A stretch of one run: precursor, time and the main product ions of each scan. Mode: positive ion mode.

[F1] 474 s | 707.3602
587.412  6;
588.409  1;
607.416  2;
707.360  100

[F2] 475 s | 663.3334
543.393  8;
661.391  7;
663.334  100

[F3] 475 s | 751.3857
651.463  2;
751.386  100

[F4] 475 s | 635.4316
635.431  100

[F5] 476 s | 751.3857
631.432  3;
650.444  3;
751.385  100

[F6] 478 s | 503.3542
433.195  4;
451.192  3;
503.353  100

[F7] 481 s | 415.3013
142.939  7;
268.259  8;
354.337  5;
413.192  24;
415.302  100

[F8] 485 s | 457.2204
142.938  26;
377.263  5;
457.220  100

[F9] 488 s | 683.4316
597.319  4;
683.433  100

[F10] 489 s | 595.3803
331.168  5;
595.379  100

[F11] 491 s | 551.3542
465.246  3;
551.354  100

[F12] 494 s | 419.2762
253.177  8;
271.194  9;
289.205  5;
293.136  6;
297.273  12;
298.277  6;
315.219  9;
377.167  6;
413.193  6;
419.276  100

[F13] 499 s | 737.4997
283.258  2;
737.499  100

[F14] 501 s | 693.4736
693.474  100

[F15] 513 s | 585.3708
133.088  4;
144.080  4;
333.190  3;
585.371  100

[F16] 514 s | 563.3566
133.084  3;
144.074  2;
282.276  7;
377.214  4;
427.209  2;
561.391  19;
563.356  100

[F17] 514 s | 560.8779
133.085  70;
177.113  87;
221.136  61;
282.276  51;
333.184  100;
377.217  66

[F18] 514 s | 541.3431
133.084  3;
144.077  3;
166.090  2;
177.112  4;
221.138  2;
333.185  3;
377.214  2;
538.836  3;
541.343  100

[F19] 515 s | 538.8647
133.084  79;
144.075  100;
166.089  66;
177.111  56;
221.140  44;
333.186  89;
340.314  32;
377.214  70;
399.277  31;
463.251  34;
516.322  39

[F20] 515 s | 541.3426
133.086  6;
144.073  4;
166.087  4;
177.112  7;
289.160  3;
333.186  5;
340.319  4;
377.213  5;
538.343  5;
538.834  3;
541.342  100

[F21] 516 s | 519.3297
133.085  3;
134.086  3;
144.075  7;
162.991  3;
166.090  2;
177.110  4;
221.133  3;
378.217  2;
419.223  4;
516.325  2;
516.817  2;
517.367  22;
519.329  100

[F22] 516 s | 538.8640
133.087  100;
144.076  73;
166.088  70;
177.108  56;
188.099  55;
283.257  56;
284.263  45;
289.164  98;
290.166  44;
333.179  60;
340.316  65;
377.219  79

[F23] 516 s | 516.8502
133.084  82;
144.074  57;
177.109  85;
188.106  36;
333.184  100;
377.216  35;
419.220  74;
481.255  50

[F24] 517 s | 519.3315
133.088  4;
166.091  3;
177.111  3;
282.279  4;
333.188  7;
375.210  3;
377.215  3;
516.331  3;
517.367  13;
517.820  3;
519.331  100

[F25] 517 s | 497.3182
133.084  7;
144.076  2;
166.086  3;
177.109  5;
189.042  3;
289.163  4;
333.190  6;
377.206  4;
481.252  2;
494.311  6;
494.810  4;
495.314  2;
497.318  100

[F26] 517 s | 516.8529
133.085  37;
144.077  100;
166.087  34;
177.111  94;
282.277  38;
377.217  49

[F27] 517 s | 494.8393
133.086  100;
144.075  43;
155.093  32;
166.085  70;
177.111  70;
221.138  49;
289.162  26;
321.115  26;
333.189  65;
375.206  35;
377.215  32;
399.278  30;
422.244  25;
481.254  41

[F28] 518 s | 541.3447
144.074  11;
177.113  13;
340.319  20;
497.310  12;
541.344  100

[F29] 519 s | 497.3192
117.092  2;
133.087  5;
144.074  4;
166.086  3;
177.112  2;
289.163  3;
333.188  2;
481.260  2;
494.313  3;
494.813  5;
497.318  100

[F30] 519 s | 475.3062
133.087  3;
144.079  3;
166.090  2;
177.113  2;
282.278  6;
289.161  2;
333.191  4;
377.216  3;
472.240  4;
472.295  3;
472.801  4;
473.233  3;
473.344  10;
475.306  100

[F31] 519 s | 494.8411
133.083  100;
144.077  44;
177.111  69;
221.138  47;
282.276  71;
333.182  47;
377.212  37;
472.300  38

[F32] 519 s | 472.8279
133.086  5;
142.939  15;
144.075  4;
166.090  7;
177.114  6;
188.099  4;
277.092  4;
282.278  5;
289.163  5;
331.179  4;
333.187  6;
375.194  4;
378.223  4;
471.236  100

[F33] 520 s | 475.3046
133.086  3;
144.076  2;
177.112  4;
188.097  2;
221.136  3;
282.278  9;
333.185  3;
377.208  4;
399.308  2;
472.237  4;
472.805  4;
473.232  5;
473.342  6;
475.304  100

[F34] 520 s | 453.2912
177.110  4;
251.072  3;
333.191  6;
369.293  6;
370.301  3;
371.305  4;
378.225  3;
413.284  3;
450.271  6;
450.785  7;
453.291  100

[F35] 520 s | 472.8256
133.087  6;
142.939  14;
144.076  8;
166.090  4;
177.112  7;
277.091  4;
282.278  7;
289.156  3;
311.291  5;
333.186  3;
334.202  3;
377.217  8;
391.277  9;
471.234  100

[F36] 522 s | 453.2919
133.086  5;
177.110  7;
233.063  4;
289.159  5;
369.291  7;
370.299  7;
371.301  5;
375.204  3;
377.213  4;
421.234  4;
450.287  5;
450.784  6;
451.277  5;
453.289  100

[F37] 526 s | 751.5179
751.518  100

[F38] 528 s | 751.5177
751.518  100

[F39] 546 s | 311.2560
311.257  100

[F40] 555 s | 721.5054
283.262  3;
721.505  100

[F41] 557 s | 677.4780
677.478  100

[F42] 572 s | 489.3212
133.084  6;
166.092  5;
289.162  5;
377.214  5;
487.321  5;
489.319  100

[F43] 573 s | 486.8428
133.086  100;
144.075  39;
166.088  42;
188.102  34;
377.213  57;
481.260  38

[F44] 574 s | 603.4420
603.442  100

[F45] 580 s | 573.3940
573.396  100

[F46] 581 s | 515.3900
515.390  100

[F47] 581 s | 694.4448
131.068  4;
133.084  5;
144.076  8;
177.112  4;
221.134  4;
421.245  4;
691.495  52;
692.496  30;
694.446  100

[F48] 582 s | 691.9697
133.087  66;
144.074  82;
166.089  100;
177.115  39;
188.100  41;
421.243  36;
529.366  38

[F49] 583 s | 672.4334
133.086  5;
144.077  3;
166.088  7;
177.113  6;
188.106  3;
221.139  2;
311.299  4;
377.216  5;
672.433  100

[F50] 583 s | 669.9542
133.087  100;
144.076  46;
166.087  47;
177.111  85;
188.103  60;
311.293  57;
421.254  64

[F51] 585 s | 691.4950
650.432  1;
691.495  100

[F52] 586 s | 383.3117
338.376  10;
350.377  6;
368.388  24;
383.312  100

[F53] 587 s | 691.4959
691.497  100

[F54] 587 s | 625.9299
133.085  42;
144.076  33;
166.089  15;
177.113  30;
221.140  15;
283.261  100;
284.266  17;
311.295  17;
333.187  26

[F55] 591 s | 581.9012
133.085  49;
144.074  41;
166.088  26;
177.111  67;
221.139  16;
283.261  100;
284.262  18;
333.185  40;
377.211  36;
421.240  20;
435.219  17;
441.315  21;
569.323  19

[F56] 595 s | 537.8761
133.086  91;
177.111  100;
221.138  72;
333.190  64

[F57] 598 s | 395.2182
142.940  100;
393.207  33;
395.220  35

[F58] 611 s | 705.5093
355.063  4;
705.511  100

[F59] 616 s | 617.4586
617.458  100

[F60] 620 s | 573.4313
573.432  100

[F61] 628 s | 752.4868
133.084  6;
144.073  4;
166.086  5;
177.110  6;
232.127  4;
333.176  4;
421.234  4;
752.484  100

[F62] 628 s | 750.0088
89.059  39;
133.084  79;
144.075  100;
166.089  46;
177.110  53;
188.103  71;
232.131  44;
377.211  39

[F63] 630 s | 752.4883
133.082  10;
144.075  7;
166.086  4;
177.111  5;
188.101  4;
254.143  4;
333.185  5;
595.339  4;
752.486  100

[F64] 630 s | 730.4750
133.083  5;
144.074  8;
177.112  5;
188.102  4;
210.114  3;
730.471  100

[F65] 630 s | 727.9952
133.085  63;
144.075  100;
166.088  93;
177.110  92;
188.101  79;
210.116  45;
221.135  57;
377.213  47;
421.238  78

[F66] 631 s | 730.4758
133.085  4;
144.076  5;
166.090  6;
177.111  4;
210.114  2;
333.186  4;
377.216  3;
730.475  100

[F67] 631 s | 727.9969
133.086  100;
144.075  69;
155.101  40;
166.087  78;
177.111  79;
210.112  75;
221.136  53;
333.185  65;
377.217  59;
421.251  54

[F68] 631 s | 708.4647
133.086  3;
144.077  5;
177.111  3;
221.139  4;
701.387  3;
708.463  100

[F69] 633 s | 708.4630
133.084  5;
144.075  4;
166.089  4;
177.112  3;
221.138  2;
333.186  3;
375.193  2;
377.211  2;
421.240  3;
471.334  2;
513.379  2;
701.386  2;
708.462  100

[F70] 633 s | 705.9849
117.089  25;
133.084  100;
144.075  89;
166.090  52;
177.112  76;
188.102  69;
210.111  36;
221.138  27;
254.138  24;
289.160  24;
333.183  29;
334.183  32;
375.196  27;
377.214  58

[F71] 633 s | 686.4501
133.085  4;
144.077  5;
166.088  4;
177.111  3;
188.101  2;
199.094  2;
210.115  2;
221.136  2;
333.190  2;
377.214  4;
421.229  2;
684.468  3;
686.448  100

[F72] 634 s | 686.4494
133.086  3;
144.077  4;
166.089  5;
177.110  3;
188.101  3;
210.115  1;
221.140  2;
289.158  1;
347.163  2;
375.203  1;
421.238  2;
463.255  1;
657.341  1;
686.450  100

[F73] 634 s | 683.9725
133.087  89;
144.075  100;
166.089  66;
177.112  91;
188.104  37;
210.115  62;
221.137  62;
333.187  26;
375.196  27;
377.215  59;
378.220  25;
419.226  33;
421.242  48;
657.367  28

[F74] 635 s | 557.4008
555.422  11;
557.401  100

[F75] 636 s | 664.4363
133.085  4;
144.077  3;
166.090  4;
177.111  5;
188.100  2;
210.116  2;
221.135  2;
333.190  2;
377.216  2;
421.242  3;
465.256  2;
567.302  2;
662.460  1;
664.436  100

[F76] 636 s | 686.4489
133.085  6;
144.078  6;
166.088  4;
177.110  6;
684.455  3;
686.448  100

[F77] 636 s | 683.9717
133.088  74;
166.089  82;
177.111  100;
377.213  91

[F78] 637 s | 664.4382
133.086  3;
144.076  4;
166.090  5;
177.111  2;
188.100  4;
289.160  2;
333.193  2;
377.212  3;
419.223  2;
485.345  2;
499.355  2;
557.411  2;
661.479  2;
664.440  100

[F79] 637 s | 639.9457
133.087  80;
144.077  91;
155.180  29;
166.089  95;
177.110  100;
188.101  73;
210.116  48;
221.138  50;
232.126  33;
283.262  47;
333.189  27;
377.213  63;
421.242  35;
613.339  28

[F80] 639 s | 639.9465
124.083  19;
131.072  24;
133.086  94;
144.076  100;
166.090  66;
177.113  81;
178.114  28;
188.101  65;
210.115  39;
221.139  30;
283.264  55;
333.190  34;
377.215  34;
421.246  26

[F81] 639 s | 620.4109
133.085  3;
144.076  5;
166.088  2;
177.112  3;
188.101  2;
210.116  2;
221.137  2;
289.159  1;
333.189  4;
377.220  2;
421.247  2;
617.445  3;
620.410  100

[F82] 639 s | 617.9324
133.085  62;
144.077  33;
166.088  57;
177.112  81;
188.104  39;
210.113  19;
221.137  26;
265.166  23;
333.189  24;
377.207  26;
421.247  25;
457.307  21;
570.327  19;
615.445  100

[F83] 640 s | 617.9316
133.087  92;
144.076  81;
155.097  25;
166.090  100;
177.112  79;
188.101  23;
221.139  27;
232.130  25;
333.188  30;
377.214  49;
421.235  23;
557.412  24;
613.332  31;
615.441  94

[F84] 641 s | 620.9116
133.085  6;
144.074  5;
166.090  3;
177.108  4;
188.101  2;
221.137  2;
333.183  3;
375.192  3;
377.211  3;
421.241  3;
557.396  2;
620.911  100

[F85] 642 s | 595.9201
124.081  20;
133.086  100;
144.076  68;
166.091  49;
177.110  80;
178.113  18;
188.102  22;
199.092  18;
210.114  21;
221.142  17;
265.162  19;
333.187  43;
377.217  27;
421.245  37

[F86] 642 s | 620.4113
133.087  5;
144.077  8;
166.090  9;
177.109  7;
289.158  5;
377.211  5;
613.346  5;
620.410  100

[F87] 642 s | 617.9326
133.086  93;
144.077  90;
166.086  43;
177.109  72;
221.136  76;
377.215  67;
421.239  42;
613.350  42;
615.431  100

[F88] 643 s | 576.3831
133.085  5;
144.077  5;
166.089  2;
177.111  3;
221.136  2;
333.186  2;
375.191  2;
377.204  2;
421.241  2;
525.283  2;
569.316  2;
576.382  100

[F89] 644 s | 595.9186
133.084  54;
144.076  48;
166.090  43;
177.111  100;
188.105  27;
221.134  46;
333.192  45;
377.214  40;
421.234  44

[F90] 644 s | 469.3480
188.128  11;
206.139  3;
469.349  100

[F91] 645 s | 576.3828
133.086  5;
144.076  6;
166.086  2;
177.112  5;
188.104  2;
210.115  4;
377.214  5;
421.245  3;
525.286  3;
551.304  2;
569.301  5;
576.382  100

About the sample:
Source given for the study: Homo sapiens
MS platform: maXis
Sample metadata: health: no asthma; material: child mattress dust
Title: Mattress Dust
Tags: asthma
Repository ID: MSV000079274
